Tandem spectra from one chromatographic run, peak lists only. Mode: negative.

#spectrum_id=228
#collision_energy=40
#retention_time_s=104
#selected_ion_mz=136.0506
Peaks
[60.936] 84
[69.041] 87
[80.426] 81
[86.687] 88
[89.916] 84
[115.552] 85
[122.441] 100

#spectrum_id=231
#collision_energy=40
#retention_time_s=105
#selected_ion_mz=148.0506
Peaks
[52.619] 100
[70.994] 88
[80.455] 89
[131.151] 90

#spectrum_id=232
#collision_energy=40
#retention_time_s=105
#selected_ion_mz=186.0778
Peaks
[54.979] 42
[82.117] 52
[84.091] 47
[121.051] 100
[127.001] 41
[133.883] 55

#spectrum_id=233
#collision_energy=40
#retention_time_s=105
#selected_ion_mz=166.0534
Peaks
[71.018] 10
[79.956] 57
[86.054] 9
[131.035] 10
[156.831] 10
[166.053] 100

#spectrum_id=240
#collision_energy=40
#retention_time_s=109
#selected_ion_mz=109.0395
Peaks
[57.217] 100

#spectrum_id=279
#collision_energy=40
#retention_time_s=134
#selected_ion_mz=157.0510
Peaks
[90.036] 38
[90.116] 35
[130.040] 100
[157.051] 66

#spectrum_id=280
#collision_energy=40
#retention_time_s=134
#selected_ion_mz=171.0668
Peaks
[65.014] 35
[73.027] 35
[142.992] 34
[144.055] 33
[171.067] 100

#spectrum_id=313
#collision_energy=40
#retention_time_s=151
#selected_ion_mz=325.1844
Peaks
[62.679] 21
[69.837] 16
[78.488] 17
[216.730] 37
[216.756] 100
[303.606] 35
[303.640] 26

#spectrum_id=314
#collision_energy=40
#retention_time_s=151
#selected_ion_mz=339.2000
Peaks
[86.357] 18
[91.579] 14
[116.095] 12
[163.427] 15
[165.277] 14
[167.494] 13
[217.644] 100
[303.627] 25
[305.668] 14
[339.201] 19

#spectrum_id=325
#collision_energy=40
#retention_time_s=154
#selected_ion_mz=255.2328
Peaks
[53.711] 13
[60.629] 13
[215.929] 13
[217.158] 100
[255.234] 16

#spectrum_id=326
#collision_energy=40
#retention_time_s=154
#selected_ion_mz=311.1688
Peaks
[235.753] 57
[279.344] 71
[280.802] 60
[311.168] 100

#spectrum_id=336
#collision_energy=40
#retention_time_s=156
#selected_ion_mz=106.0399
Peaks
[61.514] 3
[63.436] 3
[63.446] 3
[64.018] 17
[65.013] 20
[106.040] 100

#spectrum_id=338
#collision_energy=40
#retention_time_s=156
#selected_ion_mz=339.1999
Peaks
[81.932] 49
[98.164] 57
[222.461] 91
[222.483] 100
[271.095] 46

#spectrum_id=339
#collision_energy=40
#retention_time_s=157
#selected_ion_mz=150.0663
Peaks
[91.124] 100
[99.881] 94
[127.167] 83
[141.106] 97

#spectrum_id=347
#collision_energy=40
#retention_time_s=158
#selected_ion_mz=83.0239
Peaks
[67.534] 20
[79.143] 21
[83.024] 100

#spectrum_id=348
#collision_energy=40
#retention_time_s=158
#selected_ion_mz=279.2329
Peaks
[62.677] 30
[79.383] 28
[103.502] 28
[115.446] 29
[206.866] 26
[217.654] 100
[217.680] 93

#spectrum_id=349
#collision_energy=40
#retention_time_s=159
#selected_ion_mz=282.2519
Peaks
[56.568] 15
[83.603] 13
[130.774] 14
[157.128] 15
[167.458] 13
[190.901] 16
[217.660] 100
[247.518] 14
[276.448] 15

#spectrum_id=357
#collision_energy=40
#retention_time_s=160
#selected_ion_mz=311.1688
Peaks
[50.949] 12
[53.921] 11
[199.135] 12
[217.141] 100

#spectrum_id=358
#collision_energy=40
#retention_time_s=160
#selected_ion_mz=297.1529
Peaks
[168.148] 22
[216.921] 46
[216.947] 100
[247.995] 21
[279.344] 21
[297.155] 51

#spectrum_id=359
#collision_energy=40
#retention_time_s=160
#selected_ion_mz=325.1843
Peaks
[205.995] 35
[218.968] 54
[218.994] 100
[295.162] 32

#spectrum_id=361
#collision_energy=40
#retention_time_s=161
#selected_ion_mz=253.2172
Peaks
[57.474] 17
[88.388] 15
[100.567] 17
[218.278] 100
[226.267] 18
[250.135] 19

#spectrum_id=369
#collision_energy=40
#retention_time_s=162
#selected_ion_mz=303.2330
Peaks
[60.039] 54
[62.910] 48
[186.999] 52
[226.269] 100

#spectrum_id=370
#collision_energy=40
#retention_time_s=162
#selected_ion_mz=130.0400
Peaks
[65.013] 51
[69.500] 26
[80.675] 25
[88.809] 25
[103.299] 27
[115.442] 33
[130.040] 100

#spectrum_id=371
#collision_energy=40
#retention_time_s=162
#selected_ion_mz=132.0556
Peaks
[84.120] 64
[100.130] 71
[107.024] 100

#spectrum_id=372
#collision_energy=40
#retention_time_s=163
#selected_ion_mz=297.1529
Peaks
[52.179] 12
[65.665] 13
[69.848] 13
[94.441] 13
[101.616] 16
[122.046] 15
[217.377] 100

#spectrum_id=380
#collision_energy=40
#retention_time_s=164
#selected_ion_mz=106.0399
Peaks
[53.816] 3
[56.858] 3
[62.119] 3
[65.013] 100
[66.009] 9

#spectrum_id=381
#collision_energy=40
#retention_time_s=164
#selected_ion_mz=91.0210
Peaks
[50.002] 16
[59.966] 14
[74.990] 100
[75.961] 15
[91.022] 15

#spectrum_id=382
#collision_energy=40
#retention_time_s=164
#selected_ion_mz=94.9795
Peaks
[76.969] 100
[94.979] 43

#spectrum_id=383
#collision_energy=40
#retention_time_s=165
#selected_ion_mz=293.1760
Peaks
[60.336] 12
[77.383] 12
[87.981] 12
[99.335] 12
[122.366] 13
[131.391] 13
[202.546] 13
[217.466] 100
[277.096] 15

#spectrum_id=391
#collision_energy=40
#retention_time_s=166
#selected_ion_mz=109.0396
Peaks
[60.071] 18
[67.029] 100
[73.319] 17
[81.678] 19
[90.206] 18
[100.563] 22
[109.040] 31

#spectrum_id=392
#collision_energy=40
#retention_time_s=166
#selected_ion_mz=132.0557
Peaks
[65.013] 24
[67.029] 77
[74.921] 26
[91.029] 100
[105.045] 39
[113.856] 24
[132.055] 57

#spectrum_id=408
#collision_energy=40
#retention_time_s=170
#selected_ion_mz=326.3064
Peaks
[218.965] 100
[227.418] 24
[303.604] 32

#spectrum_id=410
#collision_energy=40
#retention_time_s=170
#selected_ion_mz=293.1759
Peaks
[56.078] 25
[133.887] 46
[157.044] 30
[218.198] 68
[218.225] 100

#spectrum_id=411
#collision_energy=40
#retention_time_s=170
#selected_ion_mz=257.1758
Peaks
[50.089] 20
[50.301] 18
[58.254] 19
[80.995] 18
[100.565] 19
[103.882] 19
[115.443] 18
[120.171] 15
[218.197] 100

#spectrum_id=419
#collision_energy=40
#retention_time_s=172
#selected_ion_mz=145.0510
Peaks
[63.947] 20
[103.127] 23
[118.040] 100
[145.051] 25

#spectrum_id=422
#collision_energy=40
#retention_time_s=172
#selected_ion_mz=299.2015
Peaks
[56.336] 17
[56.585] 14
[56.588] 15
[59.525] 15
[60.098] 15
[60.945] 15
[78.295] 21
[100.565] 18
[106.961] 20
[115.444] 17
[125.744] 16
[127.512] 16
[217.349] 31
[217.375] 100

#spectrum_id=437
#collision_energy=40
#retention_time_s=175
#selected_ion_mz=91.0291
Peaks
[50.002] 18
[59.966] 19
[74.990] 100
[75.961] 8
[84.898] 8
[91.029] 24

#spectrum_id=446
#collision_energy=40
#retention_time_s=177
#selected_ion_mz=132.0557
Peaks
[56.566] 53
[58.867] 61
[62.678] 49
[65.013] 100
[89.975] 49

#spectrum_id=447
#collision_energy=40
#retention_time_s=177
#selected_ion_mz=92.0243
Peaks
[65.013] 100
[77.469] 21
[80.519] 27
[88.386] 29
[92.025] 31

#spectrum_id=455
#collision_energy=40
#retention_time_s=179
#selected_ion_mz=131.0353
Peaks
[53.943] 15
[65.013] 36
[89.013] 63
[131.035] 100

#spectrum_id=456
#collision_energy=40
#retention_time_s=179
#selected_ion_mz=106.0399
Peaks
[65.013] 100
[66.009] 9

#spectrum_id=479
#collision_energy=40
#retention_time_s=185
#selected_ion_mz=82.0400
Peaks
[69.834] 94
[82.039] 100

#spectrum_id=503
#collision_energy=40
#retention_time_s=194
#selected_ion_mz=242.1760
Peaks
[78.650] 28
[95.778] 24
[105.866] 20
[110.350] 23
[193.851] 22
[218.582] 100

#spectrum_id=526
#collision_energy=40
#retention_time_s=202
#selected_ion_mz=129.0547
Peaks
[58.261] 37
[69.513] 43
[89.422] 42
[129.055] 100

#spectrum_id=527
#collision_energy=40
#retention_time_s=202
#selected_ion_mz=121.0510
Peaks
[69.931] 45
[115.444] 63
[121.050] 100

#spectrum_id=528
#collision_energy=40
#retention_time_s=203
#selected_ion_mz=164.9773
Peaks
[78.958] 100
[152.811] 7
[157.130] 8
[164.977] 23

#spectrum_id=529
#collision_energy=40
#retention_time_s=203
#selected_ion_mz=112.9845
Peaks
[68.995] 100
[112.985] 3

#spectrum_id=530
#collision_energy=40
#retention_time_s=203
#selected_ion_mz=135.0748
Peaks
[53.589] 88
[53.985] 90
[54.215] 100

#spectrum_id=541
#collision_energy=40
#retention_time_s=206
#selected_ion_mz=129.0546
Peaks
[56.566] 79
[60.134] 83
[89.921] 100

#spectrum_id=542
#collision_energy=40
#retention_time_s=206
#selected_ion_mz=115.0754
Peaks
[51.027] 73
[58.979] 67
[66.222] 69
[68.995] 100
[110.452] 64

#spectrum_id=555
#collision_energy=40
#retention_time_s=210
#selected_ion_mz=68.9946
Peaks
[52.036] 12
[68.995] 100

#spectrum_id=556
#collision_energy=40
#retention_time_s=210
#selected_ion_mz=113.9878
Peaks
[62.131] 9
[62.658] 9
[68.995] 100
[69.998] 93
[76.068] 11

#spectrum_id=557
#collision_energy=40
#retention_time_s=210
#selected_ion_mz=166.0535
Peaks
[72.086] 9
[79.956] 64
[149.189] 10
[158.099] 10
[161.929] 9
[166.053] 100

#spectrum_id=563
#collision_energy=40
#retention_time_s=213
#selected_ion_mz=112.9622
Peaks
[68.995] 100

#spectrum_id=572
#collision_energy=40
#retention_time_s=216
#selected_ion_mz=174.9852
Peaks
[56.565] 100
[66.615] 83
[68.271] 80
[87.430] 90
[133.880] 97

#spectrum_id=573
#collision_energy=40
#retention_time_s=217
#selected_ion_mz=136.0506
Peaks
[50.993] 96
[53.403] 89
[54.937] 84
[56.234] 92
[65.654] 96
[85.621] 95
[123.046] 100
[128.767] 98

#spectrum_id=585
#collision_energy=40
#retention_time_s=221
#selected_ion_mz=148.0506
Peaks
[51.890] 100
[52.329] 89
[55.689] 99
[63.282] 98
[69.837] 100
[78.297] 88
[88.387] 100
[99.059] 86
[132.011] 89

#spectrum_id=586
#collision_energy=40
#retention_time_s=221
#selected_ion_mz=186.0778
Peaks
[53.776] 67
[88.409] 61
[98.432] 65
[115.443] 83
[115.477] 68
[121.051] 100
[157.124] 73

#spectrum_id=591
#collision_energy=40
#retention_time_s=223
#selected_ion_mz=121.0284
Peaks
[62.679] 8
[78.305] 7
[81.604] 7
[121.028] 100

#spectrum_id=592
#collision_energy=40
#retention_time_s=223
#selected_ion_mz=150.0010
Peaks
[52.974] 3
[122.005] 3
[122.864] 3
[150.001] 100

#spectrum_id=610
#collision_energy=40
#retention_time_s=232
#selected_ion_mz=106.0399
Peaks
[64.018] 25
[65.013] 25
[106.040] 100

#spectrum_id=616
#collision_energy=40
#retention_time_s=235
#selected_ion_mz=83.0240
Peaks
[69.890] 22
[83.024] 100

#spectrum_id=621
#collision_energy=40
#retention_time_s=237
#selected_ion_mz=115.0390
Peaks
[51.048] 88
[51.945] 86
[55.984] 100
[82.034] 73
[83.063] 84
[87.968] 90
[89.040] 74
[91.879] 93
[93.077] 87
[101.007] 79
[108.093] 68
[109.060] 71

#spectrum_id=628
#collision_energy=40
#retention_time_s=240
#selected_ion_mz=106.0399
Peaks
[65.013] 100
[65.638] 4
[66.009] 9

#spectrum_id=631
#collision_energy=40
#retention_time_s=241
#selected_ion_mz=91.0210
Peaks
[50.002] 5
[59.966] 20
[74.990] 100
[75.961] 12
[91.021] 13

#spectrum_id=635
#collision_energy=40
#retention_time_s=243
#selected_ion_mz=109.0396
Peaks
[67.029] 100
[68.263] 24
[78.294] 22
[78.515] 17
[100.564] 26
[109.039] 29

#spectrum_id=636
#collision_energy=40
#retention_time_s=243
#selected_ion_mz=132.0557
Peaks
[65.013] 35
[67.029] 67
[91.029] 100
[132.056] 52

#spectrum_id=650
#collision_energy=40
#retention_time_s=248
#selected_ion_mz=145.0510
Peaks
[58.704] 53
[62.679] 55
[76.794] 46
[86.149] 49
[100.563] 53
[101.959] 47
[118.040] 100

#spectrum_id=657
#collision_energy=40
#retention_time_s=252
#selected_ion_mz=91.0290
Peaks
[50.002] 13
[59.966] 23
[68.021] 5
[74.990] 100
[75.961] 18
[91.029] 23

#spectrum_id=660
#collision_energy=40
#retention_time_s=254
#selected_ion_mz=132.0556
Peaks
[60.322] 39
[65.013] 100
[119.872] 37

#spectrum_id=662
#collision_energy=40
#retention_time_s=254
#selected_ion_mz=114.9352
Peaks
[54.154] 13
[69.837] 12
[71.953] 13
[77.926] 12
[89.599] 12
[107.383] 12
[114.935] 100

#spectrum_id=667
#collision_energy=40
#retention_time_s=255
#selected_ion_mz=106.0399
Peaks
[51.296] 3
[65.013] 100
[66.009] 13
[91.283] 3
[100.562] 3

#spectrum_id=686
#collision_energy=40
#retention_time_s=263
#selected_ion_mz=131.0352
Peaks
[65.014] 47
[81.927] 23
[89.014] 96
[99.951] 26
[131.035] 100

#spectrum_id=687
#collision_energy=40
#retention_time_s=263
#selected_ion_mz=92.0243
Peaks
[65.014] 100
[66.155] 31
[75.404] 29
[84.555] 32

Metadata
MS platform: Thermo Q Exactive Orbitrap
Run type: medium control
Material: DMEM with 10% fetal bovine serum
Treatment: untreated
Run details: chromatography: HILIC; SeQuant ZIC-pHILIC 5um polymer, 150x2.1mm; group: NT
Dataset: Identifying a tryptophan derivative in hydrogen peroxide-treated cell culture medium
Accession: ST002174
